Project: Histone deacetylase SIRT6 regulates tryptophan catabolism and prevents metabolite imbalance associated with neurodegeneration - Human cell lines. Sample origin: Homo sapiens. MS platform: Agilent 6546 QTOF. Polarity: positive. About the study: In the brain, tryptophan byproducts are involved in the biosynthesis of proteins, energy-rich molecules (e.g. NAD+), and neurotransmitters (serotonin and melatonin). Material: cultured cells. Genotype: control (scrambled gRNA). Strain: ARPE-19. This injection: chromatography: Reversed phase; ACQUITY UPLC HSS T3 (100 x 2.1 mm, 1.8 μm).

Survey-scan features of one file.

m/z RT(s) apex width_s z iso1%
200.766 70 5.2e5 8 3 27
102.115 70 2.1e5 14 - -
229.099 72 6.4e5 6 3 35
343.144 73 3.1e5 9 2 33
300.645 73 2.2e5 13 2 32
73.532 74 1.1e7 5 - -
141.959 74 3.5e5 8 1 4
149.953 74 2.4e5 8 - -
110.009 76 5.1e6 9 1 14
74.033 76 2.3e6 9 - -
74.531 76 2.0e6 9 1 0
53.018 76 1.7e6 9 - -
158.165 76 5.3e5 10 1 9
190.979 76 2.3e5 8 1 7
54.017 76 2.3e5 9 - -
95.044 76 1.9e5 9 - -
151.036 77 1.0e7 9 1 15
81.521 77 1.7e6 9 - -
167.013 77 1.0e6 8 1 6
94.045 77 1.0e6 9 - -
61.007 77 5.0e5 9 - -
131.118 77 3.6e5 9 1 8
53.519 77 2.7e5 9 - -
68.982 77 2.2e5 10 - -
94.546 77 2.1e5 9 - -
84.960 77 1.6e5 9 - -
75.032 77 1.5e5 9 - -
130.522 77 1.5e5 9 - -
114.061 78 1.4e6 6 - -
125.986 78 1.1e6 8 1 4
223.989 78 9.2e5 9 - -
265.016 78 8.5e5 9 1 30
224.990 78 2.6e5 9 - -
225.987 78 2.5e5 9 1 19
114.562 78 1.6e5 6 - -
227.114 79 5.8e5 5 1 10
147.113 79 5.4e5 5 1 8
175.119 79 2.5e5 8 1 7
239.966 79 2.4e5 9 1 18
156.077 79 2.1e5 5 1 9
146.165 81 6.4e6 14 1 8
215.223 81 4.3e5 16 1 13
177.996 81 2.6e5 5 1 16
64.016 82 1.0e7 6 1 3
90.977 82 2.8e6 9 1 1
203.223 82 1.6e6 6 1 12
204.957 82 4.0e5 5 1 16
272.944 82 3.8e5 5 1 18
340.931 82 2.3e5 4 1 20
408.919 82 2.0e5 4 1 23
476.906 82 1.4e5 4 1 22
158.964 83 1.3e6 9 1 3
600.283 83 2.2e5 5 1 27
164.921 84 2.3e5 5 - -
232.908 84 1.9e5 5 - -
226.952 86 1.7e6 8 1 4
294.939 86 3.2e5 8 - -
362.926 86 3.0e5 8 - -
430.913 86 2.2e5 6 - -
498.901 86 1.6e5 6 1 7
206.055 87 1.2e6 5 1 6
280.092 87 1.0e6 5 1 10
203.053 87 4.4e5 5 - -
348.079 87 4.3e5 5 - -
274.043 87 3.9e5 5 - -
228.037 87 3.0e5 5 - -
283.070 87 1.6e5 5 - -
80.948 88 4.9e5 5 - -
82.945 88 1.5e5 5 - -
138.907 88 1.4e5 5 - -
104.107 98 1.6e6 9 1 6
203.053 99 3.1e5 14 1 8
137.071 99 1.8e5 9 1 8
162.113 101 2.0e6 10 1 8
116.071 101 1.9e6 16 1 6
80.948 101 6.3e5 13 - -
138.907 101 3.9e5 11 - -
138.053 101 3.4e5 9 1 7
140.904 101 2.6e5 11 - -
256.821 101 2.4e5 11 - -
196.865 101 2.2e5 13 - -
198.862 101 2.1e5 13 - -
82.945 101 2.0e5 13 - -
254.824 101 1.8e5 11 - -
314.779 101 1.5e5 11 - -
114.066 102 1.9e5 6 - -
160.133 103 7.2e5 6 1 9
178.993 103 3.2e5 6 - -
200.975 103 1.6e5 6 - -
146.118 104 9.6e5 11 - -
132.077 104 2.0e5 14 1 4
134.027 104 1.7e5 9 1 5
352.055 107 4.9e5 5 1 14
374.037 107 3.1e5 5 1 15
140.068 107 2.7e5 6 1 6
573.948 107 2.5e5 25 1 14
190.993 107 2.0e5 6 - -
595.930 107 1.9e5 25 1 14
431.995 107 1.5e5 5 - -
204.123 108 5.5e6 5 1 11
118.087 108 4.6e6 8 1 6
308.091 108 1.8e6 6 1 13
330.073 108 1.1e6 6 1 13
72.081 108 5.4e5 8 1 5
229.155 108 2.6e5 5 1 15
198.038 109 9.1e6 5 1 7
373.085 109 1.3e6 4 - -
220.019 109 9.1e5 5 1 8
214.011 109 8.0e5 5 - -
293.134 109 5.9e5 5 - -
412.046 109 3.2e5 4 - -
381.103 109 2.5e5 5 - -
241.155 109 1.8e5 6 - -
277.978 109 1.5e5 5 - -
215.016 111 3.3e6 5 1 8
176.056 111 2.1e6 5 1 7
184.073 111 1.7e6 24 1 6
236.998 111 7.7e5 5 1 7
258.110 111 5.7e5 11 1 11
158.045 111 3.8e5 5 - -
134.045 111 3.6e5 5 - -
150.058 111 2.3e5 5 - -
258.980 111 2.1e5 5 - -
147.076 111 2.1e5 26 1 7
230.990 111 1.8e5 5 - -
529.985 112 6.0e5 13 1 13
551.966 112 4.1e5 23 1 15
131.118 112 1.7e5 5 - -
231.972 113 3.3e5 6 1 6
428.036 113 2.9e5 8 - -
450.018 113 2.9e5 6 1 15
702.990 113 1.5e5 5 1 20
472.000 113 1.5e5 6 1 14
130.050 114 4.7e6 8 1 6
152.032 114 3.3e6 5 1 6
135.003 114 7.8e5 6 1 4
281.074 114 6.8e5 5 1 12
174.014 114 5.3e5 5 1 6
508.003 114 4.0e5 10 1 14
259.092 114 3.3e5 5 1 13
209.990 114 2.4e5 6 1 6
303.056 114 2.0e5 5 - -
325.038 114 1.8e5 5 - -
192.961 114 1.5e5 8 - -
344.059 116 3.7e6 5 1 14
322.077 116 1.2e6 5 1 13
366.041 116 1.0e6 5 1 13
388.023 116 4.5e5 6 1 14
665.128 116 2.8e5 5 - -
360.033 116 2.7e5 5 1 13
687.109 116 1.9e5 5 - -
709.091 116 1.5e5 5 - -
305.098 117 4.8e5 6 1 15
118.123 117 2.4e5 6 1 8
327.080 118 1.4e6 5 1 13
212.053 118 9.2e5 5 1 9
349.062 118 4.0e5 5 1 14
148.061 118 3.3e5 36 - -
190.071 118 2.0e5 5 - -
371.044 118 1.9e5 5 - -
255.097 118 1.7e5 6 1 16
766.063 119 1.6e5 6 1 25
484.276 121 2.7e5 8 1 28
138.907 122 2.9e5 11 - -
140.904 122 1.7e5 11 - -
170.118 122 1.5e5 6 - -
80.948 123 5.2e5 11 - -
206.055 123 2.3e5 33 - -
146.118 123 2.2e5 6 1 9
82.945 123 1.6e5 11 - -
196.865 123 1.5e5 11 - -
96.922 123 1.5e5 11 - -
217.068 124 1.7e6 5 1 8
411.147 124 3.4e5 5 - -
233.042 124 2.7e5 5 1 9
154.098 126 4.8e5 5 - -
167.093 126 2.4e5 5 - -
244.093 127 5.8e5 5 1 13
266.075 127 2.9e5 6 - -
112.051 127 1.6e5 6 - -
348.070 128 5.5e5 5 1 13
766.038 128 3.4e5 5 1 33
141.066 128 2.6e5 6 - -
269.124 128 1.7e5 6 - -
136.062 128 1.6e5 6 - -
370.052 128 1.5e5 5 - -
160.134 129 1.1e7 5 1 9
686.099 129 4.1e6 6 1 25
332.562 129 1.6e6 5 2 29
101.003 129 1.5e6 5 1 3
708.080 129 1.1e6 6 1 25
675.107 129 8.1e5 5 - -
697.089 129 5.7e5 5 2 56
686.599 129 5.5e5 5 - -
178.086 129 1.9e5 9 1 13
708.581 129 1.8e5 5 - -
664.117 131 8.5e6 6 1 25
123.055 131 9.4e5 6 1 7
145.037 131 3.0e5 6 1 7
196.100 131 2.2e5 5 - -
